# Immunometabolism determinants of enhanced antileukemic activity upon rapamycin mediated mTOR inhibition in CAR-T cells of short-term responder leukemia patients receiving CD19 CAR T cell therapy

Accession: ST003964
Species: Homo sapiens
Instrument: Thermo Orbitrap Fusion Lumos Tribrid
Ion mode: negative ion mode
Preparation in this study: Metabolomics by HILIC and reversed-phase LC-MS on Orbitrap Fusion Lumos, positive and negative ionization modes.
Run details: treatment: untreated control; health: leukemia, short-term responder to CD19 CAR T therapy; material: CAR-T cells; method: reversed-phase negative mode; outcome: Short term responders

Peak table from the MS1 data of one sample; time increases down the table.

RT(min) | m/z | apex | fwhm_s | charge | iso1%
12.90 | 224.9960 | 6.6e5 | 50 | - | -
12.90 | 279.1598 | 1.7e5 | 3 | - | -
12.91 | 351.0448 | 3.9e5 | 40 | - | -
12.91 | 243.0250 | 1.4e5 | 20 | - | -
12.91 | 470.9900 | 1.2e5 | 5 | - | -
12.92 | 230.9878 | 6.2e5 | 25 | - | -
12.92 | 294.9825 | 5.5e5 | 6 | - | -
12.92 | 288.9916 | 5.3e5 | 63 | - | -
12.92 | 301.0284 | 2.6e5 | 42 | - | -
12.92 | 409.0504 | 1.8e5 | 42 | - | -
12.92 | 458.9900 | 1.6e5 | 12 | - | -
12.92 | 177.0921 | 1.6e5 | 2 | - | -
12.92 | 326.1877 | 1.6e5 | 4 | - | -
12.93 | 316.9866 | 6.4e5 | 21 | - | -
12.93 | 191.1078 | 4.8e5 | 4 | - | -
12.93 | 331.0388 | 2.0e5 | 36 | - | -
12.94 | 311.1864 | 2.5e5 | 4 | - | -
12.94 | 345.0360 | 1.3e5 | 12 | - | -
12.95 | 318.9825 | 7.5e5 | 37 | - | -
12.95 | 252.9907 | 5.4e5 | 109 | - | -
12.95 | 361.0491 | 1.4e5 | 19 | - | -
12.95 | 431.2289 | 1.2e5 | 3 | - | -
12.96 | 296.9794 | 4.8e5 | 11 | - | -
12.96 | 448.3069 | 3.1e5 | 3 | - | -
12.96 | 480.9930 | 1.4e5 | 8 | - | -
12.96 | 242.1762 | 1.4e5 | 9 | - | -
12.97 | 281.0032 | 7.2e5 | 22 | - | -
12.97 | 553.0320 | 1.5e5 | 3 | - | -
12.97 | 187.0976 | 1.4e5 | 9 | - | -
12.98 | 219.0051 | 4.5e5 | 46 | - | -
12.98 | 227.0122 | 2.6e5 | 62 | - | -
12.98 | 173.0819 | 1.4e5 | 5 | - | -
12.98 | 460.9873 | 1.3e5 | 7 | - | -
12.98 | 399.2369 | 3.6e5 | 5 | - | -
12.98 | 379.0393 | 3.2e5 | 63 | - | -
12.98 | 193.0086 | 1.8e5 | 42 | - | -
12.98 | 286.9761 | 1.6e5 | 6 | - | -
12.98 | 349.0488 | 1.5e5 | 2 | - | -
12.98 | 299.1499 | 1.4e5 | 9 | - | -
12.98 | 436.9869 | 1.3e5 | 5 | - | -
12.99 | 315.0075 | 7.5e5 | 53 | - | -
12.99 | 307.0190 | 6.9e5 | 30 | - | -
12.99 | 365.0236 | 6.7e5 | 83 | - | -
12.99 | 353.0238 | 6.4e5 | 75 | - | -
12.99 | 411.2390 | 6.3e5 | 4 | - | -
12.99 | 342.9830 | 4.6e5 | 20 | - | -
13.01 | 295.0011 | 6.8e5 | 50 | - | -
13.01 | 319.0191 | 6.0e5 | 41 | - | -
13.01 | 375.0261 | 4.3e5 | 70 | - | -
13.01 | 391.0393 | 2.8e5 | 41 | - | -
13.01 | 236.0962 | 2.3e5 | 8 | - | -
13.01 | 213.1495 | 1.6e5 | 5 | - | -
13.01 | 365.0413 | 1.4e5 | 6 | - | -
13.01 | 310.9773 | 1.8e5 | 6 | - | -
13.02 | 310.9953 | 4.3e5 | 68 | - | -
13.02 | 312.1721 | 2.4e5 | 42 | - | -
13.03 | 329.0231 | 3.3e5 | 59 | - | -
13.03 | 595.0225 | 1.6e5 | 6 | - | -
13.04 | 393.0170 | 6.6e5 | 73 | - | -
13.04 | 293.0041 | 4.5e5 | 75 | - | -
13.04 | 321.0350 | 1.9e5 | 28 | - | -
13.04 | 263.1288 | 1.7e5 | 2 | - | -
13.05 | 341.0230 | 3.9e5 | 44 | - | -
13.05 | 448.1379 | 3.8e5 | 10 | - | -
13.05 | 326.1876 | 1.4e5 | 5 | - | -
13.06 | 287.2227 | 2.4e5 | 6 | - | -
13.06 | 535.0029 | 1.6e5 | 9 | - | -
13.07 | 356.9794 | 2.0e5 | 6 | - | -
13.08 | 313.0107 | 5.9e5 | 71 | - | -
13.09 | 245.0029 | 6.3e5 | 70 | - | -
13.09 | 361.0293 | 3.5e5 | 55 | - | -
13.10 | 367.0394 | 3.2e5 | 59 | - | -
13.10 | 248.0800 | 1.8e5 | 13 | - | -
13.10 | 142.9926 | 1.6e5 | 8 | - | -
13.11 | 286.2104 | 1.8e5 | 3 | - | -
13.11 | 194.9243 | 1.5e5 | 16 | - | -
13.12 | 407.0331 | 3.6e5 | 68 | - | -
13.12 | 306.9824 | 3.3e5 | 25 | - | -
13.12 | 324.0170 | 1.9e5 | 33 | - | -
13.13 | 339.0255 | 4.0e5 | 48 | - | -
13.13 | 383.0510 | 3.2e5 | 41 | - | -
13.13 | 427.0402 | 3.1e5 | 97 | - | -
13.13 | 459.0467 | 2.7e5 | 81 | - | -
13.13 | 242.1761 | 1.7e5 | 4 | - | -
13.14 | 220.1469 | 6.1e5 | 4 | - | -
13.14 | 397.0299 | 5.8e5 | 80 | - | -
13.14 | 385.0299 | 5.2e5 | 64 | - | -
13.14 | 251.0115 | 3.8e5 | 53 | - | -
13.14 | 134.8947 | 3.1e5 | 107 | - | -
13.14 | 251.1288 | 5.5e5 | 5 | - | -
13.14 | 231.0052 | 5.1e5 | 58 | - | -
13.14 | 263.0123 | 3.8e5 | 108 | - | -
13.14 | 328.9860 | 3.3e5 | 54 | - | -
13.14 | 491.0533 | 2.3e5 | 52 | - | -
13.14 | 597.0186 | 1.6e5 | 5 | - | -
13.15 | 379.0198 | 6.5e5 | 52 | - | -
13.15 | 299.0129 | 5.4e5 | 58 | - | -
13.15 | 349.0292 | 4.4e5 | 51 | - | -
13.15 | 298.9762 | 3.8e5 | 10 | - | -
13.15 | 187.1340 | 2.6e5 | 5 | - | -
